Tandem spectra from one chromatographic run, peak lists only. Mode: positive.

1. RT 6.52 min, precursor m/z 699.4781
'117.0628': 7
'175.1110': 5
'669.4428': 8
'669.9517': 5
'699.4772': 999

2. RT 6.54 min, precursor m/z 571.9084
'80.9997': 61
'99.0516': 65
'157.1000': 320
'158.1023': 76
'186.9720': 59
'214.9519': 273
'228.9650': 115
'429.2860': 78
'553.3605': 999
'553.8621': 682
'554.3611': 236
'568.5724': 67
'569.3107': 87

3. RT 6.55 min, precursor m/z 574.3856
'553.3619': 11
'553.8647': 6
'574.3849': 999

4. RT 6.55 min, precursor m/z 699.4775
'117.0647': 7
'175.1109': 6
'669.4481': 8
'699.4769': 999

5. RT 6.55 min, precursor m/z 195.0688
'83.0284': 75
'110.0434': 315
'123.0168': 174
'138.0419': 999
'154.0486': 44
'195.0680': 300

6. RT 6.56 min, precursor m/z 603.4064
'157.1003': 5
'329.2363': 7
'519.2552': 31
'520.2673': 6
'574.3853': 125
'574.8855': 59
'575.3908': 12
'582.3840': 9
'582.8941': 10
'583.3813': 6
'600.7250': 13
'601.4011': 6
'603.4070': 999

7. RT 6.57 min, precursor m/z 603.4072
'157.1000': 9
'519.2551': 21
'520.2589': 7
'574.3860': 57
'574.8896': 31
'575.3834': 11
'582.3824': 8
'582.8810': 10
'600.7256': 7
'601.0663': 6
'601.3942': 11
'603.4069': 999

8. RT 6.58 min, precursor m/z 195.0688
'83.0293': 66
'109.0124': 42
'110.0437': 218
'123.0166': 108
'138.0417': 999
'195.0676': 171

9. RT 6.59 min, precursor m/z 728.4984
'117.0647': 8
'175.1108': 8
'194.9860': 6
'574.3932': 7
'574.8861': 8
'685.4349': 102
'686.4377': 52
'687.4459': 23
'692.4704': 8
'698.4738': 27
'698.9740': 16
'699.4778': 91
'699.9786': 52
'700.4865': 25
'725.1135': 5
'728.4989': 999

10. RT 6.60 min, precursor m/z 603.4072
'519.2566': 8
'582.3862': 16
'582.8824': 8
'600.7219': 7
'601.0590': 10
'603.4070': 999

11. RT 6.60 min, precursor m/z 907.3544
'515.1920': 11
'907.3541': 999

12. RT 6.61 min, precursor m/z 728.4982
'117.0641': 6
'175.1110': 6
'194.9847': 7
'685.4374': 47
'686.4410': 25
'687.4473': 6
'698.4708': 9
'698.9769': 7
'699.4734': 18
'699.9800': 13
'700.4766': 6
'728.4982': 999

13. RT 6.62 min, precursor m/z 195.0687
'83.0289': 82
'109.0105': 46
'110.0436': 239
'123.0169': 117
'138.0416': 999
'139.0437': 72
'195.0684': 329

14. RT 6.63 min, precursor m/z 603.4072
'519.2571': 9
'582.3801': 12
'582.8839': 8
'603.4066': 999

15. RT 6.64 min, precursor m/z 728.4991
'117.0645': 7
'175.1118': 7
'194.9856': 7
'603.4050': 6
'685.4370': 38
'686.4411': 21
'698.4667': 7
'699.4785': 7
'728.4976': 999

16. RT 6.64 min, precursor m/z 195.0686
'109.0116': 43
'110.0438': 213
'123.0165': 149
'138.0417': 999
'139.0458': 40
'195.0688': 257

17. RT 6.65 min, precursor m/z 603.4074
'157.0993': 7
'519.2592': 5
'582.3850': 9
'582.8875': 5
'603.4068': 999

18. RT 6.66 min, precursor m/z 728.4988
'117.0636': 8
'175.1109': 6
'603.4077': 6
'685.4354': 37
'686.4393': 18
'698.4662': 7
'728.4987': 999

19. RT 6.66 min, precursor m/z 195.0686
'83.0275': 45
'109.0118': 41
'110.0434': 277
'123.0167': 246
'138.0419': 999
'195.0688': 400

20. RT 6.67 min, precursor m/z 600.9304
'80.9992': 102
'99.0525': 164
'157.0992': 492
'215.1434': 134
'519.2609': 558
'520.2589': 164
'582.3843': 999
'582.8838': 774
'583.3804': 289
'597.3962': 109
'597.9106': 115
'598.3983': 642
'598.8980': 312
'599.3994': 128

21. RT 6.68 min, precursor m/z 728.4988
'117.0643': 5
'175.1106': 5
'194.9831': 7
'685.4352': 34
'686.4380': 18
'698.4649': 9
'698.9671': 5
'728.4980': 999

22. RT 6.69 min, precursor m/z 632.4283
'157.1005': 12
'603.4070': 190
'603.9075': 111
'604.4119': 23
'629.4062': 13
'629.7392': 8
'630.0682': 12
'632.4275': 999

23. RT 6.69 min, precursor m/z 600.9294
'104.9618': 170
'157.0995': 585
'519.2531': 895
'520.2700': 211
'582.3851': 999
'582.8878': 742
'583.3879': 183
'597.9001': 204
'598.3963': 895
'598.8947': 740
'599.4090': 157

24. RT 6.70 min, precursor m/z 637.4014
'603.4065': 999
'603.9088': 725
'604.4095': 287
'604.9130': 99
'632.9271': 44
'633.4309': 111
'633.9318': 478
'634.4321': 198
'634.7507': 78
'635.0850': 98
'635.4274': 50

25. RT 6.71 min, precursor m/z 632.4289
'157.0998': 7
'603.4075': 41
'603.9072': 21
'611.4008': 11
'611.9068': 7
'629.7433': 8
'630.0740': 7
'632.4282': 999

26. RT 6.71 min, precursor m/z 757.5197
'117.0649': 12
'175.1151': 7
'244.1462': 7
'603.4031': 7
'720.4854': 15
'727.4867': 24
'727.9874': 19
'728.4987': 160
'729.0005': 120
'729.5034': 37
'730.0060': 8
'757.5192': 999

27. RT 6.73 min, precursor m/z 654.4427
'104.9633': 11
'134.9793': 5
'157.0991': 8
'172.9600': 5
'200.9350': 6
'204.9218': 5
'209.9257': 5
'214.9527': 10
'228.9652': 22
'364.9503': 5
'495.2996': 9
'519.2581': 26
'520.2625': 7
'591.4883': 6
'629.4076': 10
'629.7383': 12
'630.0858': 6
'634.0798': 6
'635.0769': 7
'643.4069': 7
'643.9296': 10
'651.4086': 14
'652.3376': 5
'654.4407': 999

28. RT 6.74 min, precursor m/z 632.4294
'157.0997': 7
'603.4058': 5
'611.4047': 7
'611.9056': 6
'629.4053': 7
'629.7404': 8
'632.4287': 999

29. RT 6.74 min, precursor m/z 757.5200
'117.0636': 9
'175.1107': 9
'413.2630': 9
'632.4261': 9
'727.4855': 15
'727.9920': 12
'728.4955': 39
'728.9989': 23
'755.4910': 7
'757.5203': 999

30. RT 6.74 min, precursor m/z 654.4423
'64.9427': 5
'132.9594': 6
'184.8688': 8
'214.9517': 9
'228.9678': 12
'240.9502': 8
'413.2610': 9
'519.2590': 37
'520.2613': 18
'591.4915': 5
'625.4261': 7
'629.4012': 8
'629.7363': 9
'630.0757': 9
'633.4258': 15
'633.9296': 9
'634.4266': 5
'643.4213': 10
'643.9170': 6
'651.4178': 9
'651.7510': 8
'654.4417': 999

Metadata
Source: Paenibacillus
Mass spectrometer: impact HD
Preparation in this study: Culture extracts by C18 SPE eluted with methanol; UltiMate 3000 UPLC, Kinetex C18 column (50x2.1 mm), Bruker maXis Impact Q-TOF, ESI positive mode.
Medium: Nutrient Broth
Material: bacterial culture extract
Time: 48 h
Title: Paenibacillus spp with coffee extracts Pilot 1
